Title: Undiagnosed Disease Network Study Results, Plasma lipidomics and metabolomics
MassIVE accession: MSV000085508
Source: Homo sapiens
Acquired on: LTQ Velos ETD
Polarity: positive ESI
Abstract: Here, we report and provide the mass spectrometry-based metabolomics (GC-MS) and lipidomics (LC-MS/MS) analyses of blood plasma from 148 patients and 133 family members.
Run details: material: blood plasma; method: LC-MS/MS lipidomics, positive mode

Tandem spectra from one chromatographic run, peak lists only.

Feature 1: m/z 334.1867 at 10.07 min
97.0657   319, 99.1234   135, 109.1150   107, 115.1339   202, 123.1463   135, 137.1206   72, 149.0744   128, 151.0479   53, 157.1143   227, 167.1215   117, 169.1552   349, 171.1552   192, 183.1367   82, 201.1567   44, 203.2224   59, 211.0582   47, 215.1539   233, 257.1981   59, 259.2201   41, 264.1113   48, 271.1107   97, 274.2235   96, 276.2611   100, 288.2834   83, 290.3260   46, 292.1890   90, 298.2802   53, 299.1455   167, 306.3389   84, 316.2723   711, 317.2062   1000

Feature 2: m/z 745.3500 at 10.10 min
325.1937   42, 357.2300   42, 385.2175   44, 429.1769   45, 515.2552   51, 614.7010   61, 615.4382   150, 657.4299   50, 671.4172   47, 683.5483   40, 684.6765   50, 685.4509   110, 687.2867   1000, 709.5234   50, 726.6429   94, 727.5804   852, 728.5859   324

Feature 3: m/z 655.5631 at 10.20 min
123.0417   217, 137.0576   119, 181.0842   121, 183.0634   44, 193.0845   43, 195.0645   48, 195.0996   146, 209.0781   109, 223.0946   68, 235.1312   51, 237.1101   123, 251.1281   53, 253.1411   49, 267.1203   74, 279.1189   48, 281.1353   63, 295.1522   98, 307.1516   47, 337.1618   52, 373.1660   213, 374.1924   87, 375.1842   1000, 381.1823   54, 391.1795   40, 393.1929   121, 481.3587   66, 517.3707   44, 637.4087   73

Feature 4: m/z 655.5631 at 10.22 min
251.1535   84, 267.1476   122, 295.1212   112, 309.2178   124, 323.1296   87, 337.1620   100, 353.1183   125, 367.2133   109, 373.1717   124, 374.1838   147, 375.1707   1000, 379.2335   103, 393.2074   102, 395.2366   107, 409.3054   94, 411.2396   132, 425.3304   139, 439.2973   121, 453.2941   83, 465.2577   89, 467.3347   163, 469.1379   82, 481.4000   130, 517.5175   133, 523.3246   102, 525.3263   382, 541.2758   105, 567.2842   158, 579.4868   130, 581.3028   116, 595.2906   283, 597.3829   227, 599.1356   87, 620.3228   105, 637.3779   453, 638.5186   307

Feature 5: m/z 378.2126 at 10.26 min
84.8991   88, 99.0795   502, 101.0900   231, 109.0982   79, 111.1353   110, 113.0491   144, 115.1165   367, 123.0133   216, 125.0401   76, 137.1402   69, 141.1271   240, 142.1279   54, 149.1628   53, 157.1049   374, 159.1058   87, 167.1808   93, 171.1346   153, 179.2038   78, 181.1668   55, 195.1884   68, 222.1248   59, 247.1985   59, 248.1163   245, 274.1969   85, 290.2201   74, 301.1813   70, 311.2099   64, 318.0982   159, 319.1869   47, 334.2476   55, 336.2483   60, 341.9698   84, 343.2076   335, 359.3293   308, 360.2732   827, 361.2463   1000

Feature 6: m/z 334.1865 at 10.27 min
101.1313   258, 111.0496   69, 113.0736   111, 115.1279   200, 123.1350   151, 125.1663   83, 127.0735   62, 139.1149   108, 141.1031   96, 147.1621   70, 149.1461   147, 153.1367   53, 155.1324   95, 164.0863   47, 167.1391   81, 169.1722   190, 171.1207   256, 185.2126   63, 187.0745   54, 203.2191   63, 204.2080   52, 215.1656   185, 221.8755   47, 225.2296   49, 271.1681   43, 274.2266   169, 275.0262   55, 276.1678   45, 288.3083   68, 290.2467   50, 292.8827   43, 298.2263   50, 299.0826   174, 316.2732   1000, 317.1344   820

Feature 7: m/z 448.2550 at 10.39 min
97.0746   103, 99.0729   145, 101.1104   85, 111.1418   64, 113.0895   95, 115.1335   94, 123.1103   141, 125.1475   65, 126.0468   46, 139.1323   52, 141.1134   117, 143.0488   45, 151.0686   46, 157.1298   95, 169.0915   208, 171.1478   63, 187.1428   77, 204.1439   71, 229.1704   46, 294.2662   305, 301.2338   48, 318.1900   315, 371.2737   121, 381.3566   59, 385.2137   49, 388.2997   72, 397.2623   48, 402.3609   54, 403.2749   96, 404.3070   57, 412.5038   103, 413.2571   334, 429.4199   172, 430.3481   443, 431.2333   1000, 439.5168   92

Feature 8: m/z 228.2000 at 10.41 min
170.0940   43, 175.1566   416, 193.2146   866, 210.2133   199, 211.1883   1000

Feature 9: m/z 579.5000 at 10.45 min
171.1034   65, 185.1458   41, 377.4254   148, 391.4467   258, 543.5604   113, 561.5240   1000, 579.4926   86

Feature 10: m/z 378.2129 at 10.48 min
97.0663   360, 99.0038   646, 109.1506   71, 111.0915   210, 113.0992   285, 115.0643   510, 123.1296   208, 125.1477   94, 127.0901   78, 129.1551   70, 131.1689   98, 137.1716   76, 139.1471   88, 141.0791   132, 142.0583   131, 157.1414   530, 159.1112   79, 181.1894   72, 191.2462   111, 195.1695   136, 203.1731   67, 231.0580   187, 248.1335   272, 289.3623   96, 290.3097   92, 315.2130   117, 316.2121   83, 318.2357   296, 319.2349   81, 320.3750   107, 336.2555   100, 342.3941   147, 343.2256   310, 359.4188   189, 361.3215   1000, 369.4015   72

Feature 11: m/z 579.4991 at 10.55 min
171.1166   63, 185.1414   44, 377.4281   170, 391.4171   233, 543.5359   111, 561.4813   1000

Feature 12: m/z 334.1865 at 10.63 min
99.0676   60, 101.1164   66, 109.0954   51, 113.0812   69, 115.0677   71, 123.1188   70, 149.1532   51, 157.1253   56, 169.0959   64, 171.0753   109, 184.2213   42, 210.2064   64, 215.1105   53, 224.2803   56, 238.2418   49, 250.2562   47, 264.2776   70, 274.0734   50, 278.2338   84, 299.2248   205, 316.2618   192, 317.2434   1000

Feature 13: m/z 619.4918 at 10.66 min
339.2729   1000, 601.5278   63

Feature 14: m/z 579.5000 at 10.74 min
171.1039   79, 391.4166   240, 407.4619   42, 543.5452   101, 560.6514   71, 561.5262   1000

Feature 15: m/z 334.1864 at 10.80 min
97.1238   189, 100.9841   177, 109.0775   71, 111.1339   99, 113.1102   165, 115.0589   105, 123.1382   82, 125.1045   62, 139.1521   76, 141.0702   51, 149.1483   94, 155.0747   56, 157.1142   85, 167.0833   79, 169.0673   165, 171.1132   123, 183.0788   42, 204.2107   41, 215.1481   153, 225.2098   44, 257.1660   52, 264.2723   101, 271.1086   69, 274.1338   59, 278.3224   51, 288.2479   62, 299.0486   224, 316.2268   393, 317.2111   1000

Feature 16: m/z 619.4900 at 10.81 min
339.2680   1000, 601.5117   108

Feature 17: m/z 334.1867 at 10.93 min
97.1183   160, 99.0822   106, 101.1124   113, 109.0749   57, 113.1318   68, 115.0999   71, 123.0090   83, 149.0675   114, 157.0944   87, 167.1828   52, 169.1383   121, 171.1514   112, 210.2112   47, 215.0494   72, 224.2324   41, 264.3099   56, 274.2483   76, 278.2843   65, 292.2684   57, 299.2205   154, 316.3198   298, 317.2211   1000

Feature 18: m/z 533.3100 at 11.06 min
403.2924   90, 417.3683   41, 445.3470   45, 473.4098   90, 475.2960   55, 487.4937   60, 497.4431   326, 498.3859   43, 514.5497   82, 515.4542   1000, 516.3754   166, 521.8146   44, 524.7920   267

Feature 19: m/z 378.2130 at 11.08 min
95.0711   91, 97.0825   220, 101.0824   213, 111.1287   141, 115.0668   208, 125.1296   73, 131.0983   63, 137.1233   66, 139.1169   63, 141.0889   190, 155.0784   78, 157.0331   310, 159.1265   71, 171.2112   79, 177.1248   54, 179.1858   51, 191.2323   66, 194.9469   113, 197.1707   58, 237.2144   51, 248.1880   138, 287.2173   54, 289.3477   62, 301.2076   114, 311.2658   49, 315.2994   91, 318.2201   203, 319.2536   58, 332.3220   74, 336.1913   87, 342.3125   102, 343.2888   218, 359.3254   107, 360.2656   1000, 361.1546   872, 363.2149   82

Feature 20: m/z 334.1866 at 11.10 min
97.1053   229, 98.9877   196, 101.0000   238, 109.1029   108, 111.1337   85, 112.9793   151, 115.1339   166, 123.1132   95, 131.1246   40, 139.1082   44, 141.0446   72, 149.1091   177, 155.1322   75, 157.1659   112, 165.1693   49, 166.9820   124, 169.0670   122, 171.0543   140, 201.0978   50, 203.2020   71, 204.1065   59, 215.0085   181, 221.8322   42, 252.2770   46, 274.1255   87, 288.3504   43, 299.2182   176, 316.3155   614, 317.2065   1000

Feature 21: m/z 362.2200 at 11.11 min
97.0692   121, 99.0534   183, 101.0874   96, 111.0311   104, 113.1333   104, 157.0720   80, 181.2129   52, 215.1923   47, 232.2347   51, 243.1640   70, 260.1744   55, 285.1815   47, 302.1371   74, 303.3007   59, 327.1967   139, 343.4142   75, 344.2608   313, 345.1691   1000, 345.8586   40

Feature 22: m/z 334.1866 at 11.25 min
81.0862   51, 95.0354   62, 97.0933   292, 99.1094   133, 101.1108   239, 109.1493   165, 111.0816   153, 113.0538   265, 115.1399   206, 121.1401   66, 123.0944   141, 131.0653   77, 137.1080   47, 139.1136   62, 141.1583   75, 149.1544   186, 151.1313   42, 155.0581   89, 157.0661   227, 167.1042   129, 169.1625   267, 171.0827   322, 181.1766   65, 204.1839   55, 215.1099   264, 257.1309   80, 267.2206   45, 271.2373   74, 274.3170   79, 276.1038   57, 289.2718   45, 290.2295   59, 299.2350   189, 306.3092   59, 316.2129   776, 317.1887   1000

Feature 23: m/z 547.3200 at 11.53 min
267.1995   45, 321.2978   43, 357.2560   45, 415.1487   63, 417.3258   160, 433.3028   59, 447.3893   52, 459.3497   96, 485.5163   40, 487.3698   148, 489.3647   129, 501.3766   60, 503.3784   97, 511.4216   105, 512.3528   77, 528.5632   507, 529.5023   1000, 530.3658   311

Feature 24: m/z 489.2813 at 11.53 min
95.0854   49, 109.1011   83, 123.0415   85, 123.1170   45, 125.0958   41, 133.0868   47, 197.0786   57, 204.9812   521, 209.0790   49, 222.9920   349, 241.0019   43, 246.9917   42, 255.1207   75, 265.0023   70, 283.1127   41, 291.1277   113, 297.1307   43, 317.1067   766, 335.1173   1000, 353.1273   81

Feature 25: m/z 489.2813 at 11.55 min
123.1647   60, 205.1322   54, 255.1747   49, 265.0345   66, 282.8977   101, 285.1580   55, 297.1894   48, 317.1051   571, 329.0693   45, 335.0343   143, 341.0549   55, 357.1533   58, 359.2286   86, 377.0865   1000, 385.1820   55, 389.2431   56, 399.0367   43, 401.2892   149, 415.2684   70, 427.4352   45, 429.1567   241, 431.3123   177, 433.2870   42, 443.4261   61, 445.2329   135, 453.4107   106, 454.3607   82, 470.4704   177, 471.3511   861, 472.2836   305, 480.7835   378

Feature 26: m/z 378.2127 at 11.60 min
85.0933   101, 95.1275   116, 99.0981   457, 101.0192   311, 109.1042   84, 111.1467   271, 113.0855   205, 115.1143   385, 123.0647   186, 124.1008   69, 129.1574   64, 137.1247   145, 139.1422   64, 141.0817   204, 142.0629   81, 155.1697   141, 157.1406   333, 159.1181   161, 195.1317   115, 223.1828   70, 231.0831   100, 248.1904   329, 261.2831   80, 278.1960   102, 280.1043   65, 289.2246   63, 290.2394   129, 318.2956   292, 320.1225   76, 332.2460   84, 333.2791   84, 334.2941   67, 342.2072   139, 343.1475   280, 360.3107   1000, 361.2247   727

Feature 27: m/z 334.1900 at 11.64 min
101.0395   284, 109.0962   166, 111.0633   139, 113.1153   199, 115.1104   227, 123.1238   130, 125.1055   66, 131.0845   86, 149.0910   207, 157.0533   238, 165.2094   53, 167.1357   119, 169.1338   185, 171.1211   252, 177.2148   58, 185.0970   55, 199.1721   73, 203.2582   70, 207.1617   59, 215.1984   330, 221.2326   61, 229.1567   49, 236.2005   54, 245.0340   50, 257.1756   89, 260.1775   85, 271.1786   50, 274.1461   138, 276.1396   57, 288.2522   61, 290.2794   104, 292.2664   85, 298.2395   109, 299.2308   140, 316.2713   895, 317.1898   1000

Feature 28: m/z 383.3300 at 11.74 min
123.0367   150, 137.0783   128, 157.1877   68, 179.1061   90, 181.0745   59, 183.1956   69, 195.0807   77, 197.1482   73, 209.1151   84, 211.1168   81, 223.1247   73, 225.1227   61, 237.1447   94, 239.2577   80, 247.2322   69, 251.0936   119, 253.1600   253, 265.1588   68, 267.1789   71, 269.1207   99, 281.2563   64, 283.1599   67, 295.1707   298, 305.2773   51, 309.2240   120, 311.2027   69, 323.2780   667, 324.2513   133, 325.2639   82, 337.3247   116, 341.3448   66, 347.2696   143, 355.3578   67, 364.4344   49, 365.2856   1000, 366.2121   52

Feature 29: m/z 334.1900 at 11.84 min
97.0614   277, 101.1133   198, 109.0755   138, 111.1353   158, 113.1230   168, 115.0951   182, 122.9913   141, 124.1348   56, 131.1561   62, 139.1147   72, 141.1460   51, 149.1424   104, 157.0305   216, 167.1105   128, 169.1297   229, 171.0637   286, 183.2273   80, 191.1845   42, 203.1626   82, 215.1820   246, 220.2077   52, 225.1395   51, 233.2152   46, 241.1499   45, 242.2827   43, 271.1793   84, 273.0188   64, 274.2180   146, 276.1623   106, 298.2638   61, 299.2513   220, 316.2052   624, 317.2081   1000

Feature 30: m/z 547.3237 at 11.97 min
417.1278   58, 489.1274   44, 511.4741   60, 528.5001   129, 529.4908   1000, 530.3826   96

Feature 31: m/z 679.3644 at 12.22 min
283.1971   220, 300.9879   213, 317.1944   371, 363.1101   263, 378.2399   223, 379.2325   169, 407.3790   228, 413.3608   237, 415.2744   265, 417.2299   185, 423.3415   227, 441.4485   206, 449.3721   238, 461.3618   203, 468.3431   163, 473.3651   244, 477.3073   258, 483.0747   175, 504.2954   280, 505.5500   341, 521.4024   437, 549.3131   340, 558.1380   571, 587.4048   175, 591.4734   377, 593.2952   254, 603.2899   159, 619.2955   223, 621.2413   355, 633.0424   242, 635.2771   409, 644.6564   246, 650.9376   203, 652.5668   183, 661.5709   1000, 662.6391   365

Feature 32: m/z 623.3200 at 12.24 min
147.1173   62, 148.1205   27, 189.1643   21, 244.9981   64, 295.1100   33, 296.1134   22, 321.0292   25, 377.0921   50, 378.0957   55, 433.1552   331, 434.1585   519, 435.1615   122, 510.1897   25, 566.2540   22, 623.3183   1000

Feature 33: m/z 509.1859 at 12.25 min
223.0651   122, 279.1511   83, 397.0975   45, 453.1708   1000

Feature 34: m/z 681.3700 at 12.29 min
279.1035   53, 323.1935   123, 353.1080   53, 365.1509   58, 395.2671   60, 435.2476   54, 437.3495   82, 451.2404   52, 453.1947   66, 465.2777   61, 477.4288   57, 493.2769   69, 495.3569   53, 500.4688   182, 501.4970   58, 507.1460   55, 511.1401   54, 518.4713   56, 549.3990   72, 551.3167   159, 566.4883   86, 567.1856   66, 581.2630   74, 592.5956   51, 593.4706   161, 607.3168   53, 620.5807   90, 621.4633   498, 622.3228   1000, 637.3593   65, 639.3925   183, 662.9113   70, 663.5837   321, 664.5338   117, 672.3965   51, 673.0894   87

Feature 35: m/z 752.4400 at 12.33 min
464.3934   114, 465.5554   178, 479.3886   139, 491.7006   104, 506.2454   121, 521.3348   147, 534.2228   145, 550.3591   139, 564.3837   187, 592.3830   110, 593.5071   116, 621.3706   643, 622.3318   409, 624.4598   105, 632.2791   150, 635.3431   109, 636.5027   109, 638.4413   113, 647.2746   108, 663.6433   106, 664.5969   205, 678.4150   223, 684.2162   249, 685.3314   107, 692.4055   585, 694.4289   249, 699.5416   156, 708.4038   167, 709.2712   122, 716.3631   153, 717.5494   265, 722.2603   104, 733.9594   275, 734.6703   1000, 735.6342   670, 743.6700   646

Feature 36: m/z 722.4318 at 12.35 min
391.1995   27, 405.2487   34, 423.3356   30, 479.1539   32, 492.2723   28, 549.2938   34, 591.3422   39, 592.3561   59, 621.2791   33, 634.5764   29, 659.2955   35, 661.5508   53, 662.4440   91, 664.4877   39, 686.3953   37, 687.5532   68, 703.3499   54, 704.4724   187, 705.4755   660, 714.0270   29, 722.4273   1000

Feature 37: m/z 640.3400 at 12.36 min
133.0862   723, 177.0184   84, 177.1129   255, 187.8927   98, 209.0796   140, 283.2643   1000, 292.7322   95, 311.2934   226, 434.1533   125, 458.2422   114, 508.5926   130

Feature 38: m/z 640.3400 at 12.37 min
283.2887   128, 510.3770   43, 580.2379   53, 582.3575   42, 584.2993   50, 605.3378   56, 622.4194   118, 623.5569   1000

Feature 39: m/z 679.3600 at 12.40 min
269.1015   170, 319.1482   187, 343.2120   203, 349.2985   174, 351.2766   169, 361.3378   207, 363.1118   271, 387.3264   343, 391.2669   368, 393.3835   330, 395.2798   164, 407.1898   165, 415.3078   214, 435.3295   259, 445.4598   255, 451.3240   213, 483.4492   213, 493.4012   318, 507.0522   199, 535.4164   289, 549.3118   612, 561.5352   229, 575.3051   403, 584.3511   184, 590.3854   225, 591.4506   689, 605.3781   212, 619.6105   212, 621.4841   712, 623.1428   382, 633.4542   237, 635.4171   517, 644.4286   399, 660.7682   434, 661.6312   1000, 662.6194   789

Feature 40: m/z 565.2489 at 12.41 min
241.2231   42, 271.2157   94, 279.1454   61, 335.1700   161, 453.1644   74, 509.1803   1000, 547.4041   101, 548.3405   56
